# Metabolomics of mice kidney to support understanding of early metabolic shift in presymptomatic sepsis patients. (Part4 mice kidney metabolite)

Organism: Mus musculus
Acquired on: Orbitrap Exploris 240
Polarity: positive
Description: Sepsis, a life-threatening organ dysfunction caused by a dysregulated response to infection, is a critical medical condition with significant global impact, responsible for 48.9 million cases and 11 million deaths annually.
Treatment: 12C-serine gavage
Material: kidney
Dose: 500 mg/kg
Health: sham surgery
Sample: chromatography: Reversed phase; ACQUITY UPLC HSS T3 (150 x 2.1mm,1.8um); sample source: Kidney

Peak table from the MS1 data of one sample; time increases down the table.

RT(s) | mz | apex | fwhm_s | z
402 | 644.133 | 4.7e5 | 3 | -
402 | 588.807 | 4.0e5 | 3 | -
402 | 779.422 | 3.8e5 | 2 | -
402 | 893.873 | 3.6e5 | 3 | 3
402 | 760.398 | 2.8e5 | 5 | -
402 | 605.853 | 2.8e5 | 3 | -
402 | 660.363 | 2.2e5 | 4 | -
402 | 201.123 | 2.0e5 | 4 | -
403 | 781.082 | 2.0e6 | 3 | 3
403 | 674.051 | 1.5e6 | 3 | 3
403 | 354.200 | 1.0e6 | 3 | -
403 | 732.183 | 9.9e5 | 3 | -
403 | 732.434 | 9.5e5 | 3 | -
403 | 586.815 | 9.0e5 | 3 | -
403 | 336.138 | 6.7e5 | 3 | -
403 | 412.210 | 6.7e5 | 4 | -
403 | 788.910 | 6.4e5 | 3 | 2
403 | 765.650 | 5.5e5 | 2 | -
403 | 731.932 | 5.4e5 | 3 | -
403 | 506.041 | 4.7e5 | 3 | -
403 | 660.143 | 4.3e5 | 4 | -
403 | 393.756 | 3.0e5 | 3 | -
403 | 506.292 | 3.0e5 | 3 | -
403 | 622.344 | 2.8e5 | 3 | -
403 | 693.367 | 2.4e5 | 3 | -
403 | 745.408 | 1.9e5 | 8 | -
403 | 520.333 | 2.0e6 | 3 | -
403 | 670.913 | 2.0e6 | 3 | 2
403 | 269.147 | 9.8e5 | 3 | -
403 | 297.142 | 9.5e5 | 3 | -
403 | 735.686 | 8.6e5 | 3 | -
403 | 504.310 | 8.4e5 | 2 | -
403 | 927.556 | 8.0e5 | 3 | 3
403 | 628.664 | 7.8e5 | 3 | 3
403 | 336.542 | 6.8e5 | 2 | -
403 | 735.940 | 6.1e5 | 3 | -
403 | 557.137 | 6.0e5 | 3 | -
403 | 430.266 | 6.0e5 | 3 | -
403 | 627.347 | 4.7e5 | 3 | -
403 | 702.716 | 4.4e5 | 4 | 3
